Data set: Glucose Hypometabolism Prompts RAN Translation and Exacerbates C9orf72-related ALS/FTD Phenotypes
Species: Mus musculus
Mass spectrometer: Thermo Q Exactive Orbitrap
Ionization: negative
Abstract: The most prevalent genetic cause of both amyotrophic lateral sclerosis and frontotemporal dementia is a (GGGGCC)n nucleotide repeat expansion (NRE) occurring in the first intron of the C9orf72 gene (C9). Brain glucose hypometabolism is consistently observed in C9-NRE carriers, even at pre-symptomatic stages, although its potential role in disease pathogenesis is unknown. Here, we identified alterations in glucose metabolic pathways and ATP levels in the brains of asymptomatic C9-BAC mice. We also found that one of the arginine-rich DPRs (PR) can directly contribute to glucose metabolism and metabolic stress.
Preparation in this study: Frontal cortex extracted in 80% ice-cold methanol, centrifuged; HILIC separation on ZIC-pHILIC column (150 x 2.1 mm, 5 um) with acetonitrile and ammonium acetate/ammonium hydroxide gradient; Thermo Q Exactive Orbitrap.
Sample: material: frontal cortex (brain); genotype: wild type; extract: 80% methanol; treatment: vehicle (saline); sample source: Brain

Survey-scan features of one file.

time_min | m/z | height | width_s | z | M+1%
2.77 | 108.045 | 9.6e4 | 13 | - | -
2.77 | 159.103 | 8.5e4 | 16 | - | -
2.77 | 277.123 | 6.5e4 | 12 | - | -
2.80 | 239.033 | 2.3e5 | 7 | 1 | 8
2.80 | 213.026 | 5.8e4 | 8 | - | -
2.80 | 149.001 | 3.2e4 | 9 | - | -
2.80 | 125.900 | 2.7e4 | 8 | - | -
2.82 | 163.076 | 2.5e4 | 8 | - | -
2.84 | 353.233 | 7.9e4 | 8 | 1 | 22
2.84 | 303.138 | 5.2e4 | 7 | - | -
2.84 | 185.118 | 3.1e4 | 32 | - | -
2.86 | 242.176 | 2.6e5 | 5 | 1 | 13
2.86 | 114.936 | 7.7e4 | 24 | - | -
2.86 | 119.031 | 3.3e4 | 17 | - | -
2.86 | 128.031 | 3.0e4 | 23 | - | -
2.86 | 243.171 | 2.4e4 | 7 | - | -
2.86 | 168.103 | 2.2e4 | 8 | - | -
2.86 | 201.150 | 2.0e4 | 5 | - | -
2.89 | 171.103 | 2.6e5 | 8 | 1 | 8
2.89 | 321.095 | 9.2e4 | 5 | - | -
2.89 | 129.092 | 7.3e4 | 11 | - | -
2.89 | 369.228 | 6.4e4 | 12 | 1 | 27
2.89 | 187.097 | 5.2e4 | 31 | - | -
2.89 | 514.284 | 5.2e4 | 11 | 1 | 26
2.89 | 189.113 | 3.1e4 | 9 | - | -
2.89 | 144.992 | 3.0e4 | 7 | - | -
2.89 | 183.103 | 1.8e4 | 15 | - | -
2.91 | 145.087 | 8.3e4 | 12 | - | -
2.91 | 241.073 | 5.4e4 | 19 | - | -
2.91 | 228.160 | 2.5e4 | 9 | - | -
2.91 | 572.219 | 2.4e4 | 11 | - | -
3.00 | 143.021 | 2.3e4 | 82 | - | -
3.00 | 220.945 | 2.0e4 | 133 | - | -
3.02 | 185.028 | 3.8e4 | 23 | - | -
3.02 | 148.040 | 3.3e4 | 23 | - | -
3.02 | 119.031 | 2.2e4 | 8 | - | -
3.09 | 199.061 | 4.5e4 | 17 | - | -
3.11 | 119.031 | 3.0e4 | 15 | - | -
3.11 | 207.012 | 2.6e4 | 15 | - | -
3.15 | 114.990 | 2.5e5 | 5 | - | -
